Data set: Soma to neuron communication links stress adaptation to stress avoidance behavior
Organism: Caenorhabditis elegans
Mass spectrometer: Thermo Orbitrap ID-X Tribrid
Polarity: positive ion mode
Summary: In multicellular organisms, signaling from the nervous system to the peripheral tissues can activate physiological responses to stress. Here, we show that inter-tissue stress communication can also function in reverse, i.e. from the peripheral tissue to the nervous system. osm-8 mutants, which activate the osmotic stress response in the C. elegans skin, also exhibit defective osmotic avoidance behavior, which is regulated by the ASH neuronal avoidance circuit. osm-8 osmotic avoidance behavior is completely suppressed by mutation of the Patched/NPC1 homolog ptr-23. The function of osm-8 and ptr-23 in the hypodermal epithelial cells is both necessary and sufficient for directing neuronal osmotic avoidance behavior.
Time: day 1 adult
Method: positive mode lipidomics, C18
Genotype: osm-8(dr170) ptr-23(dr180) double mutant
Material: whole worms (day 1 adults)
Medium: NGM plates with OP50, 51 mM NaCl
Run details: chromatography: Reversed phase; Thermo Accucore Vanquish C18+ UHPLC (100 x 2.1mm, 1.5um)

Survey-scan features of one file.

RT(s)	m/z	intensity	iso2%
1218	721.681	9.4e5	-
1218	685.610	5.6e5	-
1218	776.749	4.9e5	-
1218	734.702	4.1e5	-
1218	744.686	3.9e5	-
1218	520.348	2.5e5	-
1218	393.291	2.3e5	-
1218	522.327	2.0e5	-
1218	946.843	1.8e5	-
1218	1038.846	1.6e5	-
1218	1069.925	1.4e5	-
1219	809.663	1.2e6	-
1219	808.730	7.9e5	-
1219	783.647	6.8e5	-
1219	910.776	5.1e5	-
1219	885.694	3.6e5	-
1219	847.678	2.8e5	-
1219	1008.835	2.5e5	-
1219	414.285	1.4e5	-
1219	548.379	1.4e5	-
1219	541.450	1.4e5	-
1219	458.311	1.4e5	-
1221	900.801	1.5e6	-
1221	984.835	4.1e5	-
1221	872.759	4.1e5	-
1221	835.678	3.6e5	-
1221	926.780	2.2e5	-
1221	1026.846	2.0e5	-
1221	488.322	1.9e5	-
1221	1071.939	1.8e5	-
1221	874.749	1.4e5	-
1221	428.301	1.4e5	-
1222	984.801	6.3e5	-
1222	755.695	5.4e5	-
1222	976.832	5.4e5	-
1222	911.709	3.7e5	-
1222	490.337	2.6e5	-
1224	1010.851	6.0e5	-
1224	837.773	5.4e5	-
1224	1469.341	3.1e5	-
1224	402.285	2.6e5	-
1224	934.841	2.3e5	-
1224	464.322	2.2e5	-
1224	1111.971	2.0e5	-
1224	502.337	1.9e5	-
1224	940.796	1.7e5	-
1224	534.364	1.6e5	-
1225	863.789	1.6e6	-
1225	1083.940	9.3e5	-
1225	1097.956	8.5e5	-
1225	797.662	5.8e5	-
1225	718.707	5.1e5	-
1225	873.695	3.9e5	-
1225	672.526	2.3e5	-
1225	1002.849	2.1e5	-
1225	746.563	1.6e5	-
1227	938.817	1.4e6	-
1227	720.721	9.0e5	-
1227	675.665	8.9e5	-
1227	668.655	7.9e5	-
1227	961.802	7.3e5	-
1227	990.848	7.0e5	-
1227	764.574	6.4e5	-
1227	746.702	6.0e5	-
1227	733.721	4.0e5	-
1227	1005.867	3.8e5	-
1227	925.726	3.2e5	-
1227	506.332	3.0e5	-
1227	344.243	2.4e5	-
1227	861.694	2.3e5	-
1227	444.296	2.3e5	-
1227	906.810	1.7e5	-
1227	518.369	1.7e5	-
1228	926.816	1.0e6	-
1228	810.666	4.8e5	-
1228	406.280	3.9e5	-
1228	450.306	3.5e5	-
1228	702.536	2.5e5	-
1228	448.327	1.9e5	-
1228	900.713	1.7e5	-
1228	474.306	1.7e5	-
1228	536.343	1.5e5	-
1230	754.691	1.4e6	16
1230	851.789	1.2e6	-
1230	1085.954	7.7e5	-
1230	974.817	7.3e5	-
1230	1099.971	6.2e5	-
1230	810.745	4.3e5	-
1230	462.306	4.1e5	-
1230	887.709	4.0e5	-
1230	446.311	3.5e5	-
1230	987.819	3.4e5	-
1230	783.718	3.2e5	-
1230	1016.865	3.2e5	-
1230	416.301	2.8e5	-
1230	785.663	2.3e5	-
1230	667.643	1.5e5	-
1230	825.773	1.4e5	-
1231	689.680	1.3e6	-
1231	732.722	6.3e5	-
1231	418.280	3.6e5	-
1231	374.254	3.1e5	-
1231	408.368	1.5e5	-
1231	444.332	1.5e5	-
1233	964.833	1.4e6	-
1233	823.679	1.2e6	-
1233	752.749	4.0e5	-
1233	765.578	3.8e5	-
1233	899.710	3.2e5	-
1233	460.327	2.1e5	-
1233	508.348	1.4e5	-
1235	849.694	3.5e5	-
1235	358.259	2.4e5	-
1235	461.367	1.6e5	-
1236	838.785	7.7e5	30
1236	526.431	7.5e5	-
1236	474.342	1.7e5	-
1238	837.694	6.9e5	-
1238	811.678	6.6e5	-
1238	913.725	4.3e5	-
1238	832.791	3.1e5	-
1238	420.296	2.1e5	-
1238	414.321	1.9e5	-
1238	564.374	1.6e5	-
1239	734.702	1.1e6	-
1239	749.712	6.6e5	-
1239	1004.864	5.2e5	-
1239	863.708	4.0e5	-
1239	875.710	3.2e5	-
1239	476.322	2.8e5	-
1239	432.332	2.7e5	-
1239	434.311	2.3e5	-
1239	390.285	2.2e5	-
1239	1012.865	2.1e5	-
1239	394.280	1.6e5	-
1241	852.800	1.1e6	-
1241	1007.882	9.2e5	-
1241	867.818	4.9e5	-
1241	1018.879	3.7e5	-
1241	372.274	1.9e5	-
1242	680.655	9.8e5	-
1242	825.695	8.0e5	-
1242	799.678	4.3e5	-
1242	976.832	2.7e5	-
1242	504.353	2.1e5	-
1242	901.724	2.0e5	-
1242	480.316	1.6e5	-
1244	748.718	1.3e6	-
1244	706.679	9.4e5	-
1244	889.724	2.6e5	-
1244	557.445	2.5e5	-
1245	790.801	1.4e6	-
1245	720.723	9.3e5	-
1245	804.816	9.0e5	-
1245	766.764	4.2e5	-
1245	439.382	1.4e5	-
1247	838.777	1.5e6	-
1247	696.687	4.5e5	-
1247	502.316	2.1e5	-
1248	851.709	7.8e5	-
1248	571.461	2.3e5	-
1250	483.409	2.3e5	-
1250	263.269	2.2e5	-
1250	408.368	1.4e5	-
1251	866.818	1.3e6	23
1251	964.832	1.2e6	-
1251	1006.879	1.2e6	-
1251	962.817	1.1e6	-
1251	688.520	2.3e5	-
1251	492.317	1.4e5	-
1253	839.710	8.3e5	-
1253	1020.895	7.2e5	-
1253	383.331	3.1e5	-
1254	694.670	7.6e5	-
1254	764.749	5.7e5	-
1254	549.487	2.5e5	-
1254	494.411	1.9e5	-
1256	736.718	1.5e6	-
1256	806.796	1.2e6	-
1256	820.812	8.1e5	-
1256	881.834	7.0e5	-
1257	1009.897	7.5e5	-
1257	853.725	6.1e5	-
1257	1008.893	5.6e5	-
1257	870.826	5.1e5	-
1257	848.726	4.6e5	-
1257	779.768	4.3e5	-
1259	865.725	8.6e5	-
1259	778.765	5.0e5	-
1259	575.503	4.4e5	-
1260	1023.913	1.9e5	-
1262	879.740	9.1e5	-
1262	875.732	8.1e5	-
1262	924.823	5.4e5	-
1262	628.499	2.9e5	-
1264	589.519	3.2e5	-
1267	1010.911	8.8e5	-
1267	895.851	8.4e5	-
1267	867.741	8.2e5	-
1267	658.510	4.2e5	-
